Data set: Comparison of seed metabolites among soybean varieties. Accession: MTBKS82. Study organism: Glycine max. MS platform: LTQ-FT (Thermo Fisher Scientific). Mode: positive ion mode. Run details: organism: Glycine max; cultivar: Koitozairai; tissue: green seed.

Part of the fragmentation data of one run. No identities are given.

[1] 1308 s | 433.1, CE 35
271.1:100 272.2:12

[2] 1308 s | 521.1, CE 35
195.1:8 273.2:53 297.1:15 315.2:38 339.2:15 381.2:20 383.2:9 485.1:39 503.1:100 504.1:14

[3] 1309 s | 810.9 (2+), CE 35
665.9:20 680.1:100 722.7:22 736.3:99 737.1:94 788.2:30 1065.4:19 1164.6:32 1165.5:17 1221.7:17

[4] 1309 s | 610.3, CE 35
195.1:13 365.2:14 368.3:10 397.3:100 398.3:26 436.3:13 448.2:98 449.3:24 577.3:23 578.3:7

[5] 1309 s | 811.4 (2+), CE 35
666.1:13 680.1:54 681.1:11 722.6:14 736.6:100 737.5:17 788.2:9 793.2:9 1164.6:17 1165.6:11

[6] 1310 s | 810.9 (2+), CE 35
666.2:17 680.1:63 681.1:12 722.4:10 723.0:10 736.6:100 737.6:19 1164.6:21 1165.6:13 1221.6:10

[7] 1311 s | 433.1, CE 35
271.1:100 272.1:13

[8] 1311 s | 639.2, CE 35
181.1:6 207.1:100 397.2:4 415.0:14 423.3:4 441.0:11 579.2:6 607.3:8 620.3:11 621.2:22

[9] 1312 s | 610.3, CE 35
195.2:13 365.3:11 368.3:10 396.6:11 397.3:97 398.3:25 436.2:17 448.2:100 449.3:25 577.4:24

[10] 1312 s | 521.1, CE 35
195.2:7 273.1:53 274.0:8 297.2:20 315.2:37 339.2:11 381.2:31 485.0:36 503.1:100 504.0:20

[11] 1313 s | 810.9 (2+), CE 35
666.2:14 680.1:50 681.2:11 722.7:14 736.7:100 737.5:12 788.2:19 1065.5:10 1164.6:16 1165.6:12

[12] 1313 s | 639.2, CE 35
181.2:4 207.1:100 225.2:3 397.2:6 415.1:5 423.2:8 427.4:3 441.0:9 607.4:17 620.8:28

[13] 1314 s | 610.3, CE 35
195.2:17 365.3:14 368.3:12 396.6:9 397.3:100 398.3:24 436.2:14 448.3:98 449.3:23 577.3:22

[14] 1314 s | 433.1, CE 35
271.1:100 272.2:14

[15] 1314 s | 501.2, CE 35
156.1:4 180.2:8 212.1:43 213.2:5 269.3:3 305.1:2 372.2:100 373.2:14 412.2:3 483.3:3

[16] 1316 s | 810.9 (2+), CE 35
666.6:11 680.1:70 681.1:14 722.7:21 736.6:100 737.5:26 788.2:23 1164.6:20 1165.6:12 1221.6:11

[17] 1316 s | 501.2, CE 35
156.2:4 180.2:7 212.1:44 213.2:5 372.2:100 373.3:14 412.3:2 483.3:4

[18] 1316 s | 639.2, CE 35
181.2:5 207.1:100 219.1:14 423.2:4 441.0:11 449.6:4 573.1:4 607.4:29 620.9:28 622.0:7

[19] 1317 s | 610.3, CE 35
195.1:13 236.2:7 365.2:11 368.4:10 397.3:100 398.3:22 436.2:12 448.2:94 449.3:22 577.3:22

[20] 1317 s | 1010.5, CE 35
483.3:21 587.3:25 605.2:43 713.4:32 749.0:38 850.9:50 879.3:21 955.5:30 962.2:100 984.9:45

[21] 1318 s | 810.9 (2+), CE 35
665.9:11 666.5:8 680.1:56 681.1:10 722.6:14 736.6:100 737.6:19 788.2:15 1164.6:20 1165.6:10

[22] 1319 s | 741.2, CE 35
291.1:16 308.5:8 309.2:6 367.2:6 433.2:100 434.2:5 579.0:9 597.1:10 615.1:22 723.3:5

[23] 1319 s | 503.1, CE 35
212.2:3 255.1:100 256.1:14 372.2:11 373.2:3 417.2:4 485.1:3

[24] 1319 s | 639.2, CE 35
181.1:9 207.2:100 219.1:5 415.1:14 427.3:6 441.0:8 467.4:7 607.4:14 620.6:21 621.3:17

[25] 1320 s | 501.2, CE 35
156.1:6 177.2:8 180.2:7 212.1:45 213.1:4 255.2:3 372.2:100 373.2:15 412.3:4 483.2:7

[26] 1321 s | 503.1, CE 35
255.1:100 256.1:13 372.2:3 417.1:5 485.1:3

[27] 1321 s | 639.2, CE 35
181.1:13 207.1:100 219.3:6 397.2:8 414.4:6 415.1:24 441.2:5 607.4:6 608.2:5 621.0:55

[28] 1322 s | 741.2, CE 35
273.2:6 291.2:29 403.2:5 433.1:100 434.1:9 483.2:12 578.9:7 597.1:8 615.1:19 723.3:5

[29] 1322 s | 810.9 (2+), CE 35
666.1:20 679.9:27 680.5:38 722.7:15 736.7:100 737.5:15 788.2:19 1164.6:16 1165.5:11 1221.7:8

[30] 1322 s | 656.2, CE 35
207.2:78 219.3:28 325.6:14 415.0:78 416.3:16 440.9:11 609.3:16 621.1:100 638.1:17 639.2:13
